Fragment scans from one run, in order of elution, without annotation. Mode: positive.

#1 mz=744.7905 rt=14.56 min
    665.3845, 79
    664.3510, 444
    663.3743, 999
    608.3038, 51
    607.2691, 119

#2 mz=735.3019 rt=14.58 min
    733.6046, 275
    716.4683, 144
    690.5224, 72
    689.5007, 99
    688.5859, 78
    686.5435, 105
    679.3393, 64
    666.4775, 163
    665.3053, 94
    655.3164, 469
    654.2582, 999
    653.3602, 374
    535.1198, 62
    485.5220, 60
    357.8972, 64
    345.0842, 94
    339.8723, 198
    255.0217, 68

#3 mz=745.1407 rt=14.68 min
    665.4067, 126
    664.3680, 469
    663.3868, 999
    607.3164, 119

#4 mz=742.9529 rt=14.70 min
    664.3390, 206
    663.3813, 999
    607.2920, 161

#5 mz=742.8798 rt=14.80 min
    664.3489, 313
    663.3786, 999
    608.3669, 111
    607.2952, 114

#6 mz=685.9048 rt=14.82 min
    669.3973, 251
    668.1178, 999
    667.7092, 515
    655.3342, 376
    607.1469, 500
    603.3337, 227
    602.7714, 262
    515.2405, 572
    503.0229, 444
    487.0219, 234
    469.1469, 214
    463.1470, 476
    461.0529, 401
    459.0538, 206
    429.1779, 626
    428.2719, 207
    422.8964, 245
    402.7409, 453

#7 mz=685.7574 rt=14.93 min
    669.4377, 999
    667.8965, 185
    640.3112, 395
    629.3156, 737
    559.2665, 115
    533.1161, 278
    516.1151, 318
    492.1470, 836
    444.9594, 295
    420.1766, 208
    403.0444, 487
    382.9889, 165
    371.9277, 288
    354.1152, 311
    350.9592, 837
    348.9590, 245
    346.0839, 417
    331.1466, 314

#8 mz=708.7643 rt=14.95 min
    665.3751, 67
    664.3920, 381
    663.9524, 64
    663.3568, 999
    608.3467, 161
    607.2598, 250

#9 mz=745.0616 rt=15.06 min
    728.3970, 56
    720.4292, 118
    712.2117, 81
    711.2719, 42
    677.5841, 43
    665.4706, 49
    665.2644, 138
    664.7953, 52
    664.5182, 104
    664.3437, 999
    663.3572, 155
    645.1783, 44
    609.2106, 43
    608.2336, 133
    270.8031, 54

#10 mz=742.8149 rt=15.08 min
    665.3969, 131
    664.3386, 463
    663.3620, 999
    609.2855, 71
    608.3616, 115
    607.2793, 166

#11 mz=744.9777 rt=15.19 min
    743.4698, 296
    727.5217, 67
    726.3350, 49
    714.4911, 45
    713.1160, 104
    667.4822, 48
    665.3088, 297
    664.4215, 999
    663.9931, 109
    663.3158, 77
    661.4173, 74
    657.3343, 67
    647.4592, 69
    620.9907, 52
    608.4431, 44
    593.1467, 69
    489.1533, 106
    384.9592, 60

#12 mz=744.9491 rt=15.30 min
    726.3030, 103
    667.0255, 77
    666.4282, 114
    665.3428, 401
    664.4487, 999
    663.4224, 163
    661.2125, 164
    639.5225, 82
    608.3447, 331
    607.4163, 167
    578.4594, 145
    573.2330, 182
    568.1466, 101
    490.0219, 102
    489.2021, 193
    477.0217, 105
    390.8965, 92
    341.9911, 109

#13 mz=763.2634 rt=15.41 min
    683.4149, 74
    683.0742, 188
    682.3087, 999
    681.4046, 309
    680.7264, 82
    677.1796, 48
    645.3361, 62
    549.3255, 53
    548.1906, 337
    547.2043, 147
    531.1727, 219
    530.2628, 659
    529.2384, 292
    479.1845, 49
    414.1982, 185
    413.1189, 123
    393.2404, 60
    296.8968, 68

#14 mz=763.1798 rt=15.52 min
    744.6050, 789
    732.2457, 698
    730.2719, 514
    729.3081, 313
    701.3338, 271
    687.4280, 983
    685.5563, 813
    682.2587, 811
    664.4918, 507
    637.1152, 379
    583.3976, 424
    547.2408, 587
    537.1783, 273
    507.0530, 403
    505.1155, 616
    481.2401, 410
    354.8655, 999
    326.9280, 394

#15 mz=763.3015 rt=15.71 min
    683.4117, 135
    682.3549, 451
    681.4168, 999
    680.6724, 41

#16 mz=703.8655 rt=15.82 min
    685.6786, 194
    659.5218, 218
    635.3964, 187
    623.4238, 51
    570.1468, 330
    569.4290, 156
    569.2778, 267
    560.1157, 201
    474.2722, 140
    418.9706, 999
    314.0851, 116
    262.9283, 731
    242.8170, 336

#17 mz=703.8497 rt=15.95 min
    702.3037, 196
    630.3964, 235
    623.4346, 386
    622.1475, 272
    603.2408, 416
    602.3340, 250
    591.2719, 455
    577.2698, 438
    569.2409, 372
    531.2096, 622
    523.3655, 237
    516.2094, 999
    503.2475, 418
    453.2719, 393
    447.9904, 612
    421.0843, 268
    334.9290, 483
    283.2092, 424

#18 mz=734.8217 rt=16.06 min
    716.3726, 46
    538.4565, 62
    394.1710, 54
    377.1151, 134
    376.1120, 143
    375.1048, 472
    342.8801, 276
    341.9628, 148
    340.8938, 593
    339.9312, 999
    325.9739, 63
    324.9100, 168
    312.9785, 69
    311.9593, 156
    269.9258, 46
    251.0423, 49
    250.0650, 47

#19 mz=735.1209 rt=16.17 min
    716.4221, 54
    538.3991, 50
    393.1071, 53
    377.1201, 291
    376.1534, 213
    375.1142, 542
    343.9586, 55
    342.9105, 583
    341.8770, 227
    340.8982, 999
    339.9298, 724
    325.9025, 235
    324.9461, 247
    312.9780, 106
    286.8329, 50
    252.0932, 50
    251.0410, 46
    249.9962, 82

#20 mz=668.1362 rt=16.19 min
    589.3917, 41
    588.3354, 228
    587.3250, 999
    586.3180, 889

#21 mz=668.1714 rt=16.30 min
    666.4102, 97
    650.5838, 64
    649.6171, 126
    624.2098, 122
    611.1463, 94
    597.2410, 133
    589.3047, 335
    588.3228, 394
    587.3118, 999
    587.0909, 183
    586.2698, 977
    530.5552, 266
    530.3013, 55
    513.3964, 96
    405.0206, 44
    387.1466, 109
    368.9282, 172
    284.9925, 224

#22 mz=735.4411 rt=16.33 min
    378.1464, 45
    377.1315, 257
    375.0996, 120
    342.9406, 190
    341.9324, 180
    340.9194, 999
    325.8906, 133
    312.9456, 80

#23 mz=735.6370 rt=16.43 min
    378.1597, 77
    377.1554, 224
    376.1073, 43
    375.1263, 136
    342.9059, 223
    341.8956, 113
    340.9048, 999
    339.9237, 71
    325.9200, 139
    312.9194, 68
    256.8640, 44

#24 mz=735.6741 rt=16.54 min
    615.3245, 77
    393.0648, 44
    377.2433, 184
    375.1942, 150
    343.8723, 51
    342.9465, 189
    341.8729, 110
    340.8889, 999
    339.9200, 165
    325.8904, 148
    312.8447, 77
    256.8306, 51

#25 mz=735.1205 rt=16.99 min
    718.3323, 310
    715.3671, 160
    666.1644, 120
    665.2621, 206
    664.9973, 257
    615.2851, 109
    393.1525, 129
    392.0542, 157
    377.1175, 361
    376.1535, 227
    375.0907, 366
    342.9668, 95
    341.9417, 323
    340.9062, 999
    339.9431, 590
    325.8293, 154
    312.0085, 147
    271.9019, 280

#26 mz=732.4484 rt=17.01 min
    718.1566, 72
    717.4166, 471
    716.3604, 999
    714.3329, 178
    713.3548, 397
    712.2892, 79
    665.1765, 283
    664.2915, 543
    606.1492, 458
    393.1647, 126
    392.1149, 267
    376.1852, 98
    375.1347, 261
    374.1484, 87
    340.9354, 155
    339.8892, 810
    324.8969, 135
    271.9045, 138

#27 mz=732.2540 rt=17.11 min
    718.3634, 71
    717.3552, 489
    716.3386, 999
    714.3323, 186
    713.3390, 429
    712.5386, 96
    712.3085, 357
    664.1973, 131
    607.1171, 143
    606.2058, 337
    392.0506, 106
    391.0537, 77
    375.1398, 73
    374.0518, 70
    339.9367, 482
    324.9095, 123
    311.9771, 94
    271.9258, 85

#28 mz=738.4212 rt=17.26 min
    696.2433, 92
    696.0109, 105
    670.2791, 200
    669.2418, 218
    654.2824, 85
    596.0846, 122
    576.8148, 106
    576.4225, 380
    561.5118, 83
    560.4137, 255
    559.4470, 210
    558.4426, 999
    556.3114, 81
    341.8568, 235
    294.0360, 155
    276.1484, 226
    272.8219, 94
    247.9001, 183

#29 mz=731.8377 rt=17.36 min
    718.3577, 172
    717.3688, 506
    716.3702, 999
    714.2729, 195
    713.3066, 886
    712.3082, 890
    696.0851, 137
    606.2719, 538
    592.1171, 110
    472.9594, 133
    373.1432, 178
    342.9694, 143
    339.8886, 542
    331.2097, 116
    324.8172, 148
    311.8408, 109
    271.8969, 109
    232.9895, 138

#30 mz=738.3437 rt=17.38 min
    720.3355, 282
    718.9012, 300
    696.0733, 414
    693.0536, 326
    675.3229, 280
    669.2941, 348
    577.4406, 338
    576.4701, 315
    576.2526, 408
    559.4698, 518
    558.3992, 999
    558.1184, 790
    520.2413, 366
    485.0218, 350
    376.2439, 345
    340.8351, 520
    275.9891, 404
    259.0751, 649

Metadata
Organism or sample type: Fungi
Mass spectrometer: amaZon X
Preparation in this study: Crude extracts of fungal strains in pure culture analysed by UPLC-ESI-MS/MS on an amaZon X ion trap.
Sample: material: crude extract of pure fungal culture; method: UPLC-ESI-MS/MS, amaZon X; setting: root endosphere isolate
Project: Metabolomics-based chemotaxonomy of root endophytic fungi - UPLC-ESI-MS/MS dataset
